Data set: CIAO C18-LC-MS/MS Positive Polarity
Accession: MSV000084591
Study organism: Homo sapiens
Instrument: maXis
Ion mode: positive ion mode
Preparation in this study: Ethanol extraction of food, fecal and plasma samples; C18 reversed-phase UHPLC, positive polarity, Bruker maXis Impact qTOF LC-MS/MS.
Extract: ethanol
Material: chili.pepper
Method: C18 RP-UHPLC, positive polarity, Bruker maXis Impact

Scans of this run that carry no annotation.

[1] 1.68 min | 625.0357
477.9895=5%
540.0060=12%
622.0290=100%
623.0321=18%

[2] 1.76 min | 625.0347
477.9889=5%
540.0059=12%
558.0170=4%
622.0290=100%
623.0316=19%

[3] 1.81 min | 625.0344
477.9896=5%
540.0060=12%
622.0289=100%
623.0319=19%

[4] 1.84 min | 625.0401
477.9897=5%
540.0058=12%
558.0173=4%
622.0291=100%
623.0317=18%

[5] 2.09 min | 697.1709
145.0840=5%
209.0162=12%
210.0197=5%
213.0722=61%
349.0956=15%
350.0906=5%
371.0731=100%
372.0783=25%
373.0782=9%
375.1281=23%
622.0209=5%

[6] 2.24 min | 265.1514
105.0684=4%
117.0331=15%
118.0372=5%
119.0845=4%
123.0805=5%
134.0345=7%
145.0279=100%
146.0341=11%
149.0589=20%
162.0321=4%
177.0539=85%
178.0571=12%

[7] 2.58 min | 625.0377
477.9894=5%
540.0062=13%
622.0289=100%
623.0317=20%

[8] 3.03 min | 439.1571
104.0505=4%
112.0155=2%
113.0202=2%
126.0279=2%
129.1015=2%
146.0622=4%
156.0743=2%
157.0487=3%
185.0408=11%
201.0353=3%
202.0576=10%
203.0681=3%
259.0782=2%
439.1570=100%

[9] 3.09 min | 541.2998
105.0641=6%
216.0963=20%
229.1538=64%
230.1620=7%
326.2070=100%
327.2093=9%
337.1673=4%

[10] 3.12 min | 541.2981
126.0530=8%
188.0994=4%
195.1152=7%
216.0959=27%
229.1537=84%
230.1577=9%
267.1198=6%
281.1360=4%
295.1145=7%
323.1424=5%
326.2070=100%
327.2098=26%

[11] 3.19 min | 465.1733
303.1194=100%
304.1246=18%
409.1870=5%
465.1760=31%

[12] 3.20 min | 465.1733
85.0278=4%
185.0432=5%
205.0482=7%
233.1164=8%
278.1371=5%
303.1195=100%
304.1230=17%
347.1002=7%
409.1814=9%
465.1745=27%

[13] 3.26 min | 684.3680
155.0803=13%
197.1273=15%
212.1029=29%
214.1538=20%
242.1498=29%
329.1814=100%
330.1853=17%
338.1800=26%
339.1681=18%
356.1917=34%
409.1819=21%
443.2226=29%
666.3597=15%
684.3660=28%

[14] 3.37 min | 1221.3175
303.0503=57%
304.0552=12%
409.1909=5%
465.1028=100%
466.1060=33%
467.1065=4%
469.1334=4%
599.1385=5%
611.1607=7%
617.1537=15%
622.0419=4%

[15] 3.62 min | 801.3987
173.1283=22%
199.1055=10%
201.1223=14%
227.1009=26%
244.0917=9%
330.1659=40%
359.1554=100%
360.1600=26%
413.2144=28%
443.2558=11%
449.2018=12%
798.2545=46%
799.2591=17%
801.4003=17%

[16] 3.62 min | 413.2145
103.0535=6%
123.0811=5%
131.0482=45%
132.0515=6%
137.0575=9%
147.0461=4%
181.0841=8%
203.0503=9%
235.1330=4%
268.1276=4%
357.1485=4%
411.1994=6%
413.2158=100%

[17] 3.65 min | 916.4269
227.1056=17%
249.1110=8%
298.1387=8%
316.1481=9%
342.1306=7%
359.1563=100%
360.1604=10%
413.2225=8%
445.1952=21%
472.2377=19%
530.2835=7%
558.2741=12%
587.1333=23%
916.4234=10%

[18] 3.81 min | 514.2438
93.0689=8%
124.1116=50%
125.1148=10%
137.0612=2%
145.0482=5%
151.0386=3%
177.0549=11%
209.0776=2%
236.0945=4%
316.1515=2%
317.1611=3%
318.1686=4%
356.1495=12%
514.2440=100%

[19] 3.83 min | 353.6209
84.0809=11%
144.1031=4%
287.0548=100%
288.0586=17%

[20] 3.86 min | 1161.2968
287.0543=100%
288.0582=18%
449.1049=5%
581.1473=25%
582.1570=9%

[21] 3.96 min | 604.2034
82.0671=8%
84.0805=73%
137.0574=11%
144.1030=15%
223.0971=7%
270.1317=10%
288.1429=92%
289.1505=11%
317.0669=83%
318.0645=16%
545.2026=11%
546.2036=9%
601.2764=15%
604.2004=100%

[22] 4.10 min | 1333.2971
287.0550=96%
288.0586=15%
535.1097=14%
667.1511=100%
668.1545=33%
669.1581=8%

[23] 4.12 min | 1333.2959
287.0544=83%
288.0586=15%
535.1094=13%
536.1095=4%
667.1511=100%
668.1535=36%
669.1533=10%

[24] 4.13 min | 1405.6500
145.0486=29%
163.0599=55%
271.2057=9%
289.2163=100%
290.2191=18%
325.1124=77%
326.1153=11%
415.3229=15%
433.3309=63%
434.3359=18%
451.2697=25%
595.3835=56%
596.3852=18%
757.4374=24%

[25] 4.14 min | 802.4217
84.0806=14%
127.0372=4%
144.1022=13%
159.1176=4%
288.1436=15%
289.1460=3%
304.1401=8%
306.1548=72%
307.1564=14%
640.3723=3%
784.4169=6%
785.4107=3%
802.4211=100%

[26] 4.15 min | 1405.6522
145.0491=24%
163.0596=52%
289.2158=100%
290.2193=22%
325.1125=72%
431.3159=55%
432.3191=17%
433.3297=14%
451.2701=29%
593.3684=89%
594.3721=34%
595.3810=15%
755.4215=44%
756.4247=18%

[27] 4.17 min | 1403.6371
145.0493=27%
163.0598=45%
271.2060=10%
289.2163=100%
290.2194=19%
325.1126=47%
413.3057=11%
431.3161=48%
432.3192=13%
451.2697=25%
593.3693=60%
594.3724=22%
755.4231=29%
756.4269=12%

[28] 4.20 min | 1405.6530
145.0491=27%
163.0598=53%
271.2060=9%
289.2163=100%
290.2197=20%
325.1130=67%
415.3213=15%
433.3318=67%
434.3351=19%
451.2697=29%
595.3850=87%
596.3881=32%
757.4385=47%
758.4421=20%

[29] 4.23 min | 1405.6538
145.0491=29%
163.0598=53%
271.2059=10%
289.2163=100%
290.2201=19%
325.1132=64%
415.3215=16%
433.3317=64%
434.3351=19%
451.2696=28%
595.3849=74%
596.3882=27%
757.4383=38%
758.4424=16%

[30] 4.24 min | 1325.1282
145.0491=23%
163.0597=46%
289.2162=100%
290.2198=22%
325.1131=53%
415.3215=17%
433.3318=69%
434.3350=20%
451.2689=29%
595.3846=67%
596.3879=25%
757.4384=32%
758.4411=13%
1243.5980=17%

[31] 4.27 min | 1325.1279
145.0492=23%
163.0601=52%
289.2157=100%
290.2202=18%
325.1130=52%
433.3317=65%
434.3355=18%
451.2681=33%
595.3851=64%
596.3881=28%
757.4360=33%
758.4443=13%
1243.6027=17%
1244.6003=13%

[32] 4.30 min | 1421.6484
145.0495=8%
163.0599=29%
289.2157=19%
325.1132=29%
326.1167=7%
431.3167=28%
432.3204=12%
433.3277=7%
449.3250=100%
450.3293=31%
611.3805=78%
612.3835=29%
773.4324=16%
774.4428=10%

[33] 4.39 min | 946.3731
337.1181=39%
433.1608=18%
490.1983=34%
592.1914=26%
731.2925=31%
732.2975=16%
757.2733=100%
758.2766=48%
759.2793=14%
789.2990=53%
790.3027=23%
914.3433=35%
915.3515=16%
946.3749=47%

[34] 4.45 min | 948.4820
84.0809=7%
121.1015=3%
144.1013=7%
189.1633=3%
306.1527=5%
450.1976=9%
466.1934=10%
468.2091=69%
469.2095=16%
470.2116=4%
786.4259=6%
787.4299=3%
946.5054=4%
948.4815=100%

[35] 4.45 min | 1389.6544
145.0490=50%
163.0598=94%
255.2105=22%
273.2213=78%
274.2241=19%
325.1129=100%
326.1158=15%
417.3370=82%
418.3408=26%
435.2755=24%
579.3893=94%
580.3932=33%
741.4424=41%
742.4453=16%

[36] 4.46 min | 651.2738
85.0291=4%
127.0394=5%
145.0492=11%
163.0594=7%
175.0383=6%
202.0894=6%
207.0651=28%
244.1006=10%
287.0555=100%
288.0579=8%
373.1465=4%

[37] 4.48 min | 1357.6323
145.0493=36%
163.0596=82%
253.1949=20%
271.2062=31%
273.2211=64%
295.1017=45%
325.1123=72%
397.3119=20%
415.3214=85%
416.3241=24%
577.3728=100%
578.3777=36%
739.4274=45%
740.4302=22%

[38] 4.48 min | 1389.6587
145.0491=55%
163.0595=95%
255.2108=20%
273.2216=90%
325.1133=100%
415.3216=51%
417.3366=55%
435.2733=28%
577.3742=80%
578.3770=28%
579.3887=53%
580.3915=19%
739.4276=34%
741.4420=27%

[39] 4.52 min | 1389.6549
145.0491=36%
163.0596=70%
255.2105=17%
273.2214=78%
274.2244=16%
325.1129=78%
326.1153=12%
417.3359=65%
418.3409=20%
435.2747=28%
579.3897=100%
580.3928=39%
741.4429=52%
742.4471=22%

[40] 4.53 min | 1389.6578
145.0488=42%
163.0599=75%
255.2098=19%
273.2219=79%
274.2248=16%
325.1125=75%
326.1157=11%
417.3366=77%
418.3401=21%
435.2735=31%
579.3903=100%
580.3940=29%
741.4435=42%
742.4459=18%

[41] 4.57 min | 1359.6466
145.0489=24%
163.0600=51%
255.2095=18%
273.2213=56%
295.1014=41%
325.1132=56%
399.3250=16%
417.3378=100%
418.3413=24%
435.2715=21%
579.3906=74%
580.3920=29%
581.3946=12%
741.4457=29%

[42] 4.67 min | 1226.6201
84.0814=5%
145.0487=8%
147.0652=4%
163.0593=11%
273.2206=7%
325.1149=11%
417.3352=10%
450.1980=14%
466.1952=8%
468.2083=89%
469.2134=18%
579.3886=5%
756.4524=4%
1226.6213=100%

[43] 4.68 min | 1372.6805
84.0806=9%
129.0529=8%
145.0502=10%
147.0641=7%
163.0609=7%
306.1535=8%
432.3555=4%
450.1967=17%
466.1910=12%
468.2086=99%
469.2140=25%
630.2614=5%
931.3843=9%
1372.6810=100%

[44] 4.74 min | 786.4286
84.0809=19%
121.1005=7%
144.1013=17%
149.1319=4%
189.1640=6%
246.1318=4%
306.1549=12%
450.1987=15%
466.1925=14%
468.2078=100%
469.2114=24%
470.2138=4%
786.4281=72%

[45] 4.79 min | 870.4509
124.1120=73%
125.1146=5%
127.0379=5%
238.1443=6%
283.2077=7%
374.2688=5%
392.1547=9%
442.3325=100%
443.3359=36%
444.3482=8%
460.3431=22%
461.3454=8%
554.2100=7%
870.4518=79%

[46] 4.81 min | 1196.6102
292.1397=7%
418.1710=5%
436.1815=19%
437.1875=4%
454.1922=100%
455.1966=21%
1196.6093=69%

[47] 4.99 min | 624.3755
306.1553=9%
477.9901=5%
540.0078=13%
558.0176=4%
622.0303=100%
624.3751=6%

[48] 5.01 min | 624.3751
477.9898=5%
540.0071=13%
558.0182=4%
622.0299=100%

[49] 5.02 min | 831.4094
120.0803=10%
146.0600=9%
211.1437=13%
250.1553=100%
251.1584=15%
293.1281=12%
338.1875=15%
356.1978=16%
474.2023=15%
503.2645=10%
718.3250=8%
723.3486=10%
829.3926=51%
831.4089=29%

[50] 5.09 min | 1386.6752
84.0809=6%
144.1020=5%
177.0544=21%
305.1026=43%
306.1054=7%
306.1543=4%
323.1128=31%
324.1152=5%
450.1983=16%
466.1930=12%
468.2084=100%
469.2111=22%
1386.6746=72%

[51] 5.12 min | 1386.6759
84.0806=7%
144.1012=6%
177.0546=24%
305.1035=44%
306.1042=8%
306.1564=6%
323.1123=32%
324.1152=6%
450.1995=19%
466.1906=9%
468.2086=100%
469.2097=17%
470.2162=6%
1386.6788=76%

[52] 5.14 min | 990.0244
84.0806=10%
85.0278=7%
129.0546=7%
144.1001=14%
213.1142=9%
251.0898=7%
306.1556=35%
450.1949=19%
451.2009=5%
466.1965=16%
467.1956=5%
468.2071=100%
469.2141=17%
990.0254=87%

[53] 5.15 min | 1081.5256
177.0544=100%
178.0578=12%
243.1009=4%
287.0926=10%
305.1023=40%
306.1053=6%
323.1127=9%
485.1658=10%

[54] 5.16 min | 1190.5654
106.0291=15%
121.0287=32%
233.0815=12%
249.0762=67%
250.0729=38%
252.0863=42%
267.0862=56%
268.0851=30%
271.2429=17%
414.1423=28%
430.1354=100%
431.1416=25%
448.1472=53%
848.4429=12%

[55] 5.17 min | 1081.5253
177.0544=100%
178.0586=10%
287.0906=5%
305.1023=30%
306.1051=5%
323.1124=13%
485.1654=8%

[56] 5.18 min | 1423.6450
177.0542=100%
178.0578=10%
287.0918=7%
305.1024=43%
306.1057=8%
323.1131=68%
324.1151=12%
485.1658=31%
486.1718=8%
631.2259=6%

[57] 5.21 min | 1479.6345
147.0437=100%
148.0461=6%
177.0539=6%
257.0793=7%
275.0914=74%
276.0948=13%
293.1021=68%
294.1058=14%
403.1414=7%
419.1337=9%
455.1558=49%
456.1590=10%
601.2146=12%
1476.7445=5%

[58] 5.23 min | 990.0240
84.0809=22%
129.0541=4%
144.1005=19%
233.0807=6%
246.1337=5%
306.1557=13%
450.1981=19%
466.1918=18%
468.2084=100%
469.2113=23%
470.2209=4%
990.0222=68%

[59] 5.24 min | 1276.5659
106.0284=20%
207.0646=33%
249.0753=38%
251.0918=24%
252.0868=81%
267.0862=42%
268.0836=38%
335.1140=22%
353.1257=23%
414.1393=46%
516.1357=81%
534.1462=100%
535.1513=25%
848.4420=30%

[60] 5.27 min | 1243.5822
137.0596=5%
177.0544=79%
178.0573=8%
231.0662=6%
305.1024=98%
306.1053=18%
323.1130=100%
324.1160=18%
469.1734=5%

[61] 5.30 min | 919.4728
137.0583=5%
177.0543=100%
178.0583=13%
231.0668=6%
271.2424=5%
305.1022=48%
306.1064=7%
323.1134=42%
324.1172=7%

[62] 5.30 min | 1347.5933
137.0591=5%
177.0545=58%
178.0579=5%
231.0633=6%
249.0626=5%
271.2416=5%
305.1022=100%
306.1052=16%
323.1131=93%
324.1156=14%
469.1687=7%

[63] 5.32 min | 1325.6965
177.0544=71%
178.0582=6%
231.0617=6%
271.2429=4%
299.2000=5%
305.1024=100%
306.1057=14%
323.1129=100%
324.1166=13%
427.2476=5%
445.2604=8%
463.2682=6%
755.4035=12%
756.4052=5%

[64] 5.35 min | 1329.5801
177.0542=78%
178.0578=9%
187.1476=9%
271.2407=8%
299.2006=14%
305.1022=100%
306.1063=16%
323.1125=98%
324.1166=18%
427.2488=14%
445.2591=22%
446.2636=10%
463.2683=14%
755.4023=13%

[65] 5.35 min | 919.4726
177.0540=100%
178.0576=10%
305.1016=41%
306.1049=8%
323.1120=39%
324.1157=7%

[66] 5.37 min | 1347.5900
177.0544=55%
178.0579=6%
291.1231=4%
305.1021=68%
306.1060=11%
323.1127=100%
324.1158=16%
327.1439=10%
469.1704=5%

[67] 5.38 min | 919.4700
177.0544=100%
178.0569=13%
305.1028=27%
306.1064=4%
323.1124=41%
324.1144=6%

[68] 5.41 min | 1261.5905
129.0530=4%
177.0549=100%
178.0573=12%
233.0795=6%
251.0921=4%
323.1128=86%
324.1192=15%
325.1147=5%
465.1600=4%

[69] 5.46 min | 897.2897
129.0533=5%
177.0545=100%
178.0571=12%
261.0292=5%
279.0389=9%
306.1551=7%
321.0486=5%
323.1135=41%
324.1176=6%
389.0402=10%
407.0446=5%
451.1093=6%
467.0696=12%
468.2061=10%

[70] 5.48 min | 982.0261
84.0810=12%
129.0541=5%
144.1021=15%
271.2430=5%
277.0007=6%
306.1573=11%
450.1998=18%
451.1066=6%
451.2030=5%
466.1919=13%
468.2083=100%
469.2102=17%
483.0447=8%
982.0256=44%

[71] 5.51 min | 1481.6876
121.1008=7%
149.0960=21%
231.1388=6%
259.1314=7%
271.2413=5%
277.1436=100%
278.1472=20%
295.1544=54%
296.1567=9%
405.1945=5%
457.2078=28%
458.2096=6%
603.2648=11%

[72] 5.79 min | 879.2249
123.0404=5%
237.1124=4%
271.1155=4%
274.2751=5%
389.1021=7%
407.1155=19%
451.1056=100%
452.1107=17%
453.1112=6%
454.1951=6%

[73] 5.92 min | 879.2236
407.1168=21%
451.1070=100%
452.1106=20%
453.1117=6%

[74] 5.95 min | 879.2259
407.1158=11%
451.1065=100%
452.1092=21%
453.1125=4%
877.4329=4%

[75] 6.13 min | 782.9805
123.0402=5%
137.0592=32%
184.0733=13%
197.0790=5%
325.1803=100%
325.6808=44%
326.1822=9%
344.1520=10%
345.1573=5%
362.1620=6%
475.2227=5%
477.7802=11%
478.2783=6%

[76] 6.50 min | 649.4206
123.0427=12%
137.0592=37%
195.0999=6%
197.0773=14%
209.0781=10%
223.0948=8%
271.1141=8%
330.2038=64%
331.2059=10%
339.1400=11%
341.1558=24%
342.2032=100%
343.2047=15%
345.1504=13%

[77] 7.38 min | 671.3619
123.0398=8%
181.0851=6%
209.0787=5%
237.1119=7%
287.1118=20%
295.1450=4%
323.1429=5%
353.1552=5%
385.1861=5%
397.1824=5%
407.2412=51%
408.2445=12%
425.2540=7%
671.3624=100%

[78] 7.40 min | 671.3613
123.0409=16%
137.0558=10%
209.0791=17%
267.1174=8%
287.1109=19%
295.1165=9%
297.1278=5%
311.1476=6%
323.1472=9%
367.1691=7%
407.2400=72%
408.2503=13%
425.2495=12%
671.3635=100%

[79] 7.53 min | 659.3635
123.0425=14%
137.0581=10%
181.0839=13%
195.0997=8%
197.0786=9%
209.0812=11%
224.1007=6%
271.1154=6%
273.0919=17%
295.1472=7%
409.2579=64%
410.2603=23%
427.2663=9%
659.3621=100%

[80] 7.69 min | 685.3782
123.0435=16%
137.0585=16%
179.0653=11%
193.0835=9%
209.0769=19%
237.1074=12%
255.1210=10%
267.1233=11%
287.1123=26%
307.1485=8%
421.2588=59%
422.2621=21%
439.2702=13%
685.3768=100%

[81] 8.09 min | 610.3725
123.0415=27%
137.0580=14%
179.0684=20%
181.0818=24%
193.0817=29%
237.1095=26%
271.0988=14%
307.1508=15%
309.1287=15%
323.1527=18%
341.1537=14%
508.3045=100%
509.3045=42%
610.3728=80%

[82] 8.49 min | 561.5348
113.0568=10%
123.0416=24%
193.0845=13%
197.0787=16%
209.0760=10%
211.0928=7%
223.0966=12%
237.1085=9%
281.1313=8%
292.2619=100%
293.2653=22%
295.1143=10%
297.1315=8%
559.3965=8%

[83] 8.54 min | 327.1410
81.0693=6%
97.0658=7%
111.0423=6%
121.1061=6%
123.0411=8%
123.0798=11%
137.0936=11%
139.0768=6%
181.0854=8%
183.0613=7%
197.0796=11%
270.2792=100%
271.2800=10%
325.1620=5%

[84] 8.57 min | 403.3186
97.0656=7%
115.0743=6%
121.0622=6%
123.0396=15%
123.0795=5%
149.0959=6%
197.0798=12%
211.0912=6%
253.1413=5%
264.2662=5%
271.1119=6%
317.1405=5%
401.2981=6%
403.3192=100%

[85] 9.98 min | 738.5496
123.0417=1%
137.0572=1%
184.0717=2%
193.0831=1%
197.0780=1%
209.0768=1%
235.1319=1%
237.1090=1%
253.1028=1%
267.1214=1%
381.1904=1%
419.1927=1%
736.5322=2%
738.5499=100%

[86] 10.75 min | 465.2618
109.0999=12%
123.0405=24%
123.0802=12%
163.0740=11%
195.0982=13%
210.1014=33%
211.1077=18%
237.1118=15%
251.1279=12%
254.1537=17%
303.1476=15%
463.2661=12%
463.3089=16%
465.2658=100%

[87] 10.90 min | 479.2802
91.0536=10%
97.0636=9%
119.0601=8%
123.0414=11%
181.0846=10%
224.1178=37%
225.1254=29%
226.1306=9%
254.1534=12%
303.1506=10%
374.2241=8%
421.2014=14%
422.2102=16%
479.2798=100%

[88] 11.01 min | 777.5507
123.0403=9%
184.0728=100%
185.0753=7%
195.0979=5%
197.0771=8%
209.0772=7%
251.1230=4%
311.1454=4%
337.2749=7%
339.2871=5%
497.3089=7%
521.3094=15%
775.6396=4%
777.5487=93%

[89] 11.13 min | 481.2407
97.0639=12%
123.0411=28%
123.0807=17%
179.0696=17%
181.0831=17%
193.0833=15%
195.0986=13%
224.1170=28%
225.1246=21%
235.1303=15%
237.1092=32%
254.1519=12%
295.1507=13%
479.2779=100%

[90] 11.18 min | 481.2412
123.0413=37%
123.0793=17%
179.0646=20%
181.0814=18%
193.0826=23%
209.0759=16%
224.1164=33%
225.1239=25%
235.1294=20%
237.1105=38%
254.1519=15%
293.1356=19%
295.1511=18%
479.2782=100%

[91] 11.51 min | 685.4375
123.0406=5%
137.0574=4%
193.0832=3%
197.0783=3%
209.0790=3%
223.0946=3%
237.1085=4%
253.1045=3%
255.1194=3%
295.1532=3%
323.1493=4%
329.1559=5%
385.1833=4%
685.4370=100%
